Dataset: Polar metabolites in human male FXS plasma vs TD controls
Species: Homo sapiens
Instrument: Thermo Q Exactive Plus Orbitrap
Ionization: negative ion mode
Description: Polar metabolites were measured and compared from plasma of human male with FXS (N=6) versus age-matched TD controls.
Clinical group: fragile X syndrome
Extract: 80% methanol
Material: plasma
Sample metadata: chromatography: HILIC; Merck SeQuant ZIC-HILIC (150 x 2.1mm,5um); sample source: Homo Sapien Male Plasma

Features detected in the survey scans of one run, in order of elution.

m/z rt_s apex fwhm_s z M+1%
158.081 463 6.4e4 11 - -
275.000 463 1.2e5 9 - -
80.964 464 5.4e5 29 - -
251.918 464 1.1e5 5 - -
150.041 464 8.4e4 14 - -
259.091 464 8.5e4 7 - -
253.915 464 8.5e4 6 - -
189.077 465 4.3e5 19 - -
202.073 465 3.6e5 17 - -
146.035 465 3.2e5 16 - -
308.099 465 1.9e5 11 1 10
212.094 465 1.8e5 16 - -
212.020 465 1.7e5 7 - -
211.073 465 1.7e5 19 - -
158.035 465 1.4e5 14 - -
158.071 465 1.3e5 16 - -
76.003 465 1.3e5 9 - -
144.066 465 1.2e5 33 - -
170.046 465 1.2e5 10 - -
123.901 465 1.2e5 30 - -
224.094 465 1.2e5 6 - -
143.070 465 1.1e5 26 - -
188.093 465 1.1e5 10 - -
162.030 465 1.1e5 11 - -
294.992 465 9.8e4 27 - -
151.062 465 8.9e4 7 - -
200.053 465 7.9e4 7 - -
370.987 465 7.7e4 10 - -
176.057 465 7.0e4 16 - -
242.068 465 6.9e4 4 - -
225.077 465 6.4e4 4 - -
239.069 465 6.4e4 6 - -
148.051 467 7.8e5 16 - -
136.051 467 7.6e5 24 - -
122.035 467 7.3e5 14 - -
159.067 467 6.6e5 16 - -
186.078 467 5.8e5 14 - -
147.067 467 5.0e5 16 - -
150.066 467 4.2e5 16 - -
162.066 467 3.6e5 16 - -
172.062 467 3.6e5 16 - -
144.056 467 3.6e5 16 - -
124.050 467 3.6e5 16 - -
198.078 467 3.5e5 14 - -
187.062 467 3.4e5 16 - -
133.040 467 3.1e5 13 - -
177.077 467 3.0e5 16 - -
141.018 467 3.0e5 9 - -
214.073 467 2.9e5 7 - -
160.051 467 2.8e5 16 - -
213.089 467 2.8e5 13 - -
184.062 467 2.8e5 13 - -
108.019 467 2.7e5 14 - -
146.071 467 2.6e5 17 - -
116.024 467 2.5e5 10 - -
225.089 467 2.4e5 6 1 17
133.059 467 2.3e5 9 - -
190.073 467 2.3e5 17 - -
158.046 467 2.2e5 13 - -
228.089 467 2.2e5 4 - -
185.082 467 2.2e5 14 - -
210.078 467 2.1e5 17 - -
201.077 467 2.1e5 19 - -
173.082 467 2.1e5 19 - -
108.055 467 2.0e5 18 - -
135.055 467 1.8e5 17 - -
161.082 467 1.8e5 16 - -
138.066 467 1.8e5 11 - -
164.046 467 1.8e5 16 - -
150.030 467 1.8e5 14 - -
123.019 467 1.8e5 13 - -
166.061 467 1.8e5 6 - -
174.066 467 1.7e5 17 - -
196.063 467 1.7e5 29 - -
156.056 467 1.6e5 17 - -
169.051 467 1.5e5 11 - -
132.019 467 1.5e5 11 - -
185.046 467 1.4e5 4 - -
120.019 467 1.4e5 16 - -
138.030 467 1.4e5 9 - -
152.045 467 1.3e5 19 - -
96.008 467 1.3e5 14 - -
135.066 467 1.3e5 9 - -
172.051 467 1.2e5 6 - -
199.062 467 1.2e5 7 - -
178.061 467 1.2e5 13 - -
135.019 467 9.7e4 6 - -
166.050 467 8.8e4 6 - -
132.038 467 8.6e4 6 - -
266.116 467 7.8e4 5 - -
302.128 467 7.7e4 9 - -
126.019 467 7.6e4 6 - -
231.088 467 7.5e4 4 - -
220.083 467 7.1e4 7 - -
155.045 467 7.0e4 14 - -
350.010 467 6.9e4 11 - -
273.111 467 6.7e4 6 - -
137.071 467 6.4e4 14 - -
122.063 468 2.8e5 13 - -
205.071 468 2.4e5 19 - -
